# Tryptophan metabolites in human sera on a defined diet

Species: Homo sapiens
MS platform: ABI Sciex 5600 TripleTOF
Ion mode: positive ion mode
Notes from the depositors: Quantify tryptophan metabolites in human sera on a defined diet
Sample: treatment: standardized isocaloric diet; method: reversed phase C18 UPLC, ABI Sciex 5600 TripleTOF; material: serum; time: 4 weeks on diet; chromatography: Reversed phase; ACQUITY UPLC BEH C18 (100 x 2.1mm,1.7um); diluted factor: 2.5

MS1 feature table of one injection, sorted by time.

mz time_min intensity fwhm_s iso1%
488.543 16.41 2.5e2 25 -
239.264 16.41 2.4e2 12 -
376.337 16.41 2.1e2 11 -
349.226 16.41 1.9e2 69 -
493.450 16.41 1.9e2 21 -
430.427 16.41 1.7e2 12 -
433.378 16.41 1.5e2 16 -
335.259 16.41 1.5e2 11 -
199.190 16.41 1.2e2 16 -
340.249 16.41 1.2e2 16 -
401.390 16.41 9.6e1 21 -
297.204 16.41 9.6e1 23 -
298.346 16.41 9.4e1 16 -
371.859 16.41 6.9e1 18 -
157.138 16.41 6.7e1 18 -
475.446 16.45 4.1e2 18 -
409.319 16.45 3.9e2 16 -
415.326 16.45 3.8e2 25 -
379.362 16.45 2.0e2 44 -
197.141 16.45 1.8e2 9 -
121.112 16.45 1.6e2 92 -
239.116 16.45 1.2e2 44 -
373.289 16.45 1.2e2 14 -
100.965 16.45 1.1e2 46 -
185.173 16.45 1.1e2 14 -
195.194 16.45 8.4e1 14 -
143.120 16.45 8.0e1 21 -
93.077 16.45 7.0e1 18 -
163.128 16.48 7.6e2 14 -
340.326 16.48 7.4e2 11 -
181.141 16.48 6.5e2 14 -
135.130 16.48 5.2e2 9 -
165.144 16.48 3.4e2 11 -
396.300 16.48 3.2e2 21 -
170.171 16.48 3.1e2 7 -
150.142 16.48 2.6e2 168 -
147.130 16.48 2.0e2 14 -
383.372 16.48 6.9e1 25 -
242.238 16.52 5.0e2 11 -
395.417 16.52 2.5e2 30 -
364.302 16.52 2.4e2 32 47
239.174 16.52 1.5e2 18 -
395.376 16.52 1.2e2 28 -
393.809 16.52 1.1e2 57 -
164.161 16.52 9.9e1 90 -
237.136 16.52 8.8e1 30 -
119.097 16.52 8.6e1 18 -
307.184 16.52 8.4e1 18 -
103.964 16.52 7.8e1 32 -
439.396 16.52 7.7e1 23 -
158.978 16.52 6.0e1 18 -
327.242 16.56 1.9e2 30 -
395.258 16.56 8.6e1 21 -
368.349 16.56 6.6e1 18 -
209.175 16.60 6.7e2 7 -
266.203 16.60 6.2e2 7 -
211.191 16.60 5.3e2 9 -
337.320 16.60 5.0e2 18 -
109.110 16.60 2.8e2 14 -
311.293 16.60 2.8e2 16 -
175.166 16.60 2.6e2 14 -
385.388 16.60 2.2e2 48 -
123.128 16.60 2.1e2 21 -
208.191 16.60 2.0e2 12 -
181.176 16.60 1.7e2 7 -
471.369 16.60 1.3e2 9 -
155.121 16.60 1.1e2 34 -
97.109 16.60 9.8e1 11 -
251.155 16.60 9.7e1 48 -
371.863 16.60 8.3e1 30 -
205.180 16.60 7.2e1 28 -
111.126 16.60 6.2e1 16 -
469.447 16.64 7.6e2 14 35
491.431 16.64 6.0e2 18 23
482.465 16.64 5.3e2 18 -
323.234 16.64 4.3e2 7 -
467.431 16.64 4.0e2 16 40
223.194 16.64 3.0e2 14 -
431.405 16.64 2.6e2 14 -
438.431 16.64 2.5e2 9 -
301.248 16.64 2.5e2 12 -
377.371 16.64 2.4e2 16 -
447.437 16.64 2.4e2 30 -
283.208 16.64 2.1e2 34 -
433.346 16.64 2.0e2 9 -
409.433 16.64 1.8e2 34 -
137.145 16.64 1.8e2 9 -
461.382 16.64 1.8e2 32 -
473.380 16.64 1.4e2 16 -
169.139 16.64 1.3e2 14 -
433.423 16.64 1.2e2 7 -
394.403 16.64 1.0e2 12 -
375.335 16.68 3.8e2 9 -
227.225 16.68 3.2e2 9 -
352.259 16.68 2.7e2 9 -
136.125 16.68 2.6e2 78 -
124.975 16.68 2.5e2 80 -
394.353 16.68 2.4e2 9 -
130.061 16.68 1.5e2 136 -
485.379 16.68 1.4e2 48 -
